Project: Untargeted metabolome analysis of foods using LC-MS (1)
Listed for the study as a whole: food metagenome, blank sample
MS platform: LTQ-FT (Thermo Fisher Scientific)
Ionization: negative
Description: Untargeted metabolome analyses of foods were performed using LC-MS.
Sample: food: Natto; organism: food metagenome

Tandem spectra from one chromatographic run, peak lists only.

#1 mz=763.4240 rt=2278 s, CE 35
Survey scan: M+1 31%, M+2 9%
519.305:999 243.184:548 745.347:248 719.428:50

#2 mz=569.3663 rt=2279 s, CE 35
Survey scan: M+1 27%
524.395:999 525.372:371 242.166:321 551.457:66

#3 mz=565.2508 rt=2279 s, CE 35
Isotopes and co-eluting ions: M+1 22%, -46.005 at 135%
520.365:999 546.303:769 463.316:592 502.383:515 521.300:270 547.257:247 464.366:167 503.378:160 519.415:146 229.084:145 547.971:129 556.678:119 221.126:97 185.032:78 334.269:77 534.348:70 241.174:43 403.297:36 538.876:34 535.477:34 445.333:33 197.070:33 341.153:30

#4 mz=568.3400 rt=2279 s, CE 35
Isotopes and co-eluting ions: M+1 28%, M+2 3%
524.366:999 467.430:37

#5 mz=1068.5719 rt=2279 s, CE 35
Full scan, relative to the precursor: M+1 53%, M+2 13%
1050.495:999 1051.536:444 1033.607:162 1024.641:141 1006.563:140 691.506:90 876.403:71 1032.427:70 647.436:43

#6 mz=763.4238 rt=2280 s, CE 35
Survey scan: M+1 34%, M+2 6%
519.308:999 243.200:486 745.364:240 744.374:232 719.477:60 732.308:53 718.400:43

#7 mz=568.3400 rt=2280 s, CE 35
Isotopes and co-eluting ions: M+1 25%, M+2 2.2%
524.394:999 467.457:36

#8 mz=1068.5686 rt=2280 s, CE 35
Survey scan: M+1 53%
1050.547:999 1051.639:355 1033.633:122 1006.577:117 691.490:98 1032.604:93 1024.640:73 876.503:43 894.458:40 1007.536:31

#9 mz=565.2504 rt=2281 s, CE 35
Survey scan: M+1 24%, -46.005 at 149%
520.319:999 546.310:743 463.283:598 502.304:458 521.388:332 547.496:315 503.383:165 464.341:118 229.155:116 519.601:100 556.977:89 221.144:80 185.011:76 534.443:68 334.247:57 556.317:46 241.146:40 535.395:31 320.399:31 335.398:31

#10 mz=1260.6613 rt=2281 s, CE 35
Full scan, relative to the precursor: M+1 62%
1242.630:999 1243.697:662 605.377:630 1105.562:232 1224.617:179 1033.662:178 1225.658:162 1123.753:115 849.486:84 1241.633:74 623.382:63 734.344:52 1087.670:48 1113.693:44 1015.617:42 1198.294:40 1198.917:37 1088.553:36

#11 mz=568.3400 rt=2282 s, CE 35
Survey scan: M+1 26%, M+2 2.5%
524.365:999 467.434:35

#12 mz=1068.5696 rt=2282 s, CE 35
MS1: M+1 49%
1050.541:999 1051.546:391 1006.434:116 1033.548:114 1032.499:102 1024.501:90 691.474:73 876.550:55 1007.603:39 894.404:37

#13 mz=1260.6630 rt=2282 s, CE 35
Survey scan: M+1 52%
1242.562:999 1243.574:560 605.457:534 1105.567:180 1033.531:177 1224.557:144 1225.579:111 849.462:92 1123.597:85 1198.755:59 1015.571:50 734.386:48 623.512:44 1087.588:36

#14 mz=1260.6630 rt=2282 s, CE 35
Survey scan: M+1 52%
1242.600:999 1243.602:991 605.447:578 1244.703:250 1033.533:199 1105.619:199 1225.634:168 1224.662:136 606.414:98 1106.576:90 849.506:87 1123.562:86 623.395:64 1034.679:59 1226.653:57 734.515:44 1088.631:43 1087.572:42 1015.616:40 1124.610:39 1198.629:39 636.506:31

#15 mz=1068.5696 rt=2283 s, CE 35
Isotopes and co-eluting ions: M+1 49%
1051.577:999 1050.558:369 1052.613:295 1034.627:111 1033.564:95 1007.548:89 1006.614:80 1025.620:62 691.474:60 692.492:41 877.649:37 1032.477:37

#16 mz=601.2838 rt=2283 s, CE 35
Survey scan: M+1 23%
583.350:999 566.324:609 584.332:190 565.321:71 548.184:69 592.428:54 549.204:49 452.304:48 435.262:39 470.392:37 355.296:30

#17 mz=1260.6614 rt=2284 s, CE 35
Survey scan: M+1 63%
1242.577:999 1243.617:587 605.386:568 1224.610:190 1105.550:185 1033.538:180 1225.665:121 849.422:104 1123.596:94 1198.653:55 734.518:54 623.441:47 1087.637:47 1015.423:45 636.345:38 468.252:31 1113.472:31

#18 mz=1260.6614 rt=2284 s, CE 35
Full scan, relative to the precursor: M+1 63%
1243.587:999 1242.642:843 605.443:625 1244.670:301 1105.617:203 1033.613:180 1225.649:177 1224.607:129 606.459:123 849.513:110 1106.593:83 1034.646:77 623.460:74 1226.606:73 1123.660:71 1088.650:49 1124.613:48 1015.476:42 734.466:42 1087.549:41 1198.642:39 1113.617:37 468.525:32

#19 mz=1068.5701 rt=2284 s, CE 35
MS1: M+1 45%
1051.555:999 1050.687:490 1052.665:384 1034.525:129 1033.581:120 1007.590:105 1025.646:80 1006.798:61 691.406:57 692.396:54 877.507:39 1032.727:38 1008.598:34

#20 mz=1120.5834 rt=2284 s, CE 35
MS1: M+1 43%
1102.602:999 536.350:97 747.377:72 844.497:56

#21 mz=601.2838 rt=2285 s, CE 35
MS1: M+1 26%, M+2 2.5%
583.342:999 566.302:661 584.414:192 565.474:103 548.223:87 549.332:70 592.525:49 435.303:40 452.244:39 355.351:32

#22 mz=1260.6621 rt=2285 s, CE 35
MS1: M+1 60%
1243.599:999 1242.644:720 605.391:534 1244.688:266 1033.584:193 1105.537:158 1225.643:146 1224.720:130 606.512:123 1106.600:104 849.503:91 1226.573:79 1123.578:66 1034.579:62 623.417:49 1087.550:49 1198.702:43 1015.608:37 1088.603:36 1124.496:35 734.477:32

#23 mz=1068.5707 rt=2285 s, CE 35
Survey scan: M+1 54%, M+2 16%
1051.553:999 1050.547:871 1052.614:260 1033.526:142 1007.544:107 1034.519:99 691.352:87 1006.535:86 1032.701:80 1024.562:68 1025.625:49 692.511:48 876.501:38

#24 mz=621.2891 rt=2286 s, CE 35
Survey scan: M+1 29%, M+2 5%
577.361:999 520.380:541 559.359:411 603.319:381 578.465:307 521.370:177 560.476:171 604.315:167 391.303:122 278.194:101 502.254:72 229.056:69 185.115:30

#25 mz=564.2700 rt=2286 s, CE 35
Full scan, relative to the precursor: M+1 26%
520.342:999 463.264:862 502.409:643 546.300:590 229.138:144 545.317:107 519.494:106 334.326:85 221.096:80 185.060:75 554.622:44 534.388:37 533.440:35

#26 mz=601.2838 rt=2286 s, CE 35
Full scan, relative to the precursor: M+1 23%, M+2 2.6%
583.362:999 566.257:737 584.357:195 548.214:100 549.344:57 592.656:43 452.280:41 435.306:39 470.288:34

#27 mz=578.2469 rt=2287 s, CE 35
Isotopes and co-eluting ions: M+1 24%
560.286:999

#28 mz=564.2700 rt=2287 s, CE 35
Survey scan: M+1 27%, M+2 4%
520.312:999 463.356:670 502.351:641 546.386:517 229.102:143 334.373:131 545.471:92 185.103:91 220.957:74 519.312:51

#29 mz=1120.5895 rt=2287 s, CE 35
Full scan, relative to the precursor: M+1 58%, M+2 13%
1102.558:999 844.316:41

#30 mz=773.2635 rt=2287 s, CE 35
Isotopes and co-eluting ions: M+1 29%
755.395:999 754.499:414 657.582:84 728.532:69 737.414:52 656.551:41 625.427:40 644.292:35 736.358:32 342.320:32 512.391:31

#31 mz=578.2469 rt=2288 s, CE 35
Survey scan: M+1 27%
560.250:999

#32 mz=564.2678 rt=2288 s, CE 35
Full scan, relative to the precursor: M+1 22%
520.287:999 463.308:774 502.296:693 546.279:639 229.078:135 334.221:120 185.014:107 221.066:73 528.322:37 518.369:32

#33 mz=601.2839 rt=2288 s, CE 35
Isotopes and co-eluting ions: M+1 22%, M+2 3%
583.401:999 566.371:650 584.324:475 567.425:183 592.578:112 549.364:71 548.342:66 565.318:61 585.457:42 452.348:38 470.313:37 355.289:30

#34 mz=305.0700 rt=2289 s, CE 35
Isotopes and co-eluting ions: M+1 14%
225.083:999

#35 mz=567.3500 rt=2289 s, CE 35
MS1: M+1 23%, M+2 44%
242.141:999 549.359:655 195.151:547 225.159:545 224.144:340 548.417:299 523.508:282 522.352:220 557.956:210 206.088:140 504.678:110 557.229:104 465.398:93 341.235:93 550.354:90 506.503:81 280.270:81 536.408:59 454.416:53 521.352:47 198.222:45 421.211:43 537.293:43 503.940:40 180.178:38 464.701:31

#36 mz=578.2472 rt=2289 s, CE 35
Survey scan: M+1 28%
560.281:999

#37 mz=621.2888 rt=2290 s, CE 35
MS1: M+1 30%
577.313:999 520.319:533 559.347:529 603.318:423 602.352:145 391.355:114 278.246:73 335.141:57 229.034:44 612.411:34 185.082:31 502.389:31

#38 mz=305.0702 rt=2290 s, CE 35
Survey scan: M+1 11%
225.084:999 96.937:484

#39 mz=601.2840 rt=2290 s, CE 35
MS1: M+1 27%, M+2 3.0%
583.369:999 566.362:618 584.371:535 567.334:162 592.584:117 548.257:72 549.244:68 565.461:63 585.455:50 452.275:40

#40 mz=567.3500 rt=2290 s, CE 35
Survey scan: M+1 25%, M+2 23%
242.160:999 549.404:566 195.093:537 225.209:475 224.093:363 523.430:296 548.345:220 557.661:200 522.326:176 206.126:156 506.442:121 465.341:112 341.318:105 280.341:100 504.371:83 550.358:69 198.196:58 454.528:50 558.442:49 421.491:39 464.322:38 180.141:37 336.076:31 536.393:31

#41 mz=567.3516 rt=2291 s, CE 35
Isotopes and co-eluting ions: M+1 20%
242.179:999 549.356:867 195.044:680 225.238:643 224.072:549 557.625:461 523.490:364 548.342:283 522.264:219 206.060:171 341.348:120 280.321:100 454.440:87 506.490:82 465.304:81 550.408:78 504.311:75 197.893:70 422.687:70 505.408:56 324.388:45 180.081:44 558.714:43 536.641:38 462.437:34 438.493:33 464.265:30

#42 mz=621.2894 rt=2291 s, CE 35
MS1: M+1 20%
577.378:999 520.393:542 559.352:426 603.326:401 602.311:268 576.545:182 391.280:110 278.168:88 229.128:54 335.318:36 558.719:36 430.436:35 591.489:35 502.280:31

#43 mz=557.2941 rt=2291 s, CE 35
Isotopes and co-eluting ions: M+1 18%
540.424:999 539.361:905 199.081:677 538.342:383 357.304:293 443.333:272 523.313:245 513.497:222 244.227:155 512.596:128 241.180:108 526.687:98 522.441:93 495.389:84 410.310:79 527.562:72 441.314:64 468.300:53 340.276:52 451.271:48 548.567:43 426.751:43 251.217:42 494.422:42 425.440:40 427.482:39 407.047:38 227.110:31

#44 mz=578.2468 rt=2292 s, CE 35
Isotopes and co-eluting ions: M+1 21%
560.365:999 561.315:270

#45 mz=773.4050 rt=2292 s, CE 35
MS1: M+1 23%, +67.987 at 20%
755.288:999 737.392:75 512.274:50 729.502:41 711.281:39

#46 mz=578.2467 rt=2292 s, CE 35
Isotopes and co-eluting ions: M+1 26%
560.318:999 561.311:314

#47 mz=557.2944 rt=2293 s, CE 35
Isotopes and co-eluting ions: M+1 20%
540.339:999 539.296:981 199.039:592 538.332:556 513.379:289 357.315:280 523.389:253 443.420:202 244.127:198 527.413:113 241.124:104 512.319:98 526.457:90 547.614:87 410.355:80 522.295:77 468.227:66 495.258:60 441.449:58 340.287:54 312.287:50 494.304:49 428.240:44 425.439:40 442.741:35 533.167:35 427.242:34 323.278:30

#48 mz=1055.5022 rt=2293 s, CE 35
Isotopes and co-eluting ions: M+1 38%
993.426:999 1011.579:874 1037.353:575 1038.422:506 747.465:154 619.443:154 765.371:151 994.518:146 809.387:89 1021.549:83 1020.665:77 976.422:69 1010.975:49 977.264:45 941.407:44 471.292:43 539.420:40 636.351:40 783.642:34 373.343:34 663.109:33 975.470:31

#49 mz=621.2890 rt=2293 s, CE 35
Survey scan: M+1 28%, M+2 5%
577.475:999 602.295:585 520.370:562 603.314:521 559.426:431 576.523:279 391.341:109 278.174:86 591.448:75 335.188:70 502.333:67 611.487:56 491.451:53 229.173:49 298.147:43 430.268:42 575.417:33 492.532:32

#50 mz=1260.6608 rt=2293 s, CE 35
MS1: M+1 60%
1243.570:999 1244.617:752 605.404:279 606.423:275 1226.606:173 1245.622:157 1106.605:156 1225.565:140 1034.553:136 1124.692:82 850.489:59 1107.627:51 1199.664:50 1227.675:46 1033.625:41 1088.618:39 607.379:39 849.534:38 735.545:37 623.501:37 1016.481:33 624.408:31

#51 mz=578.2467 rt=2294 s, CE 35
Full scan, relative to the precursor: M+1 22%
560.309:999 561.369:312
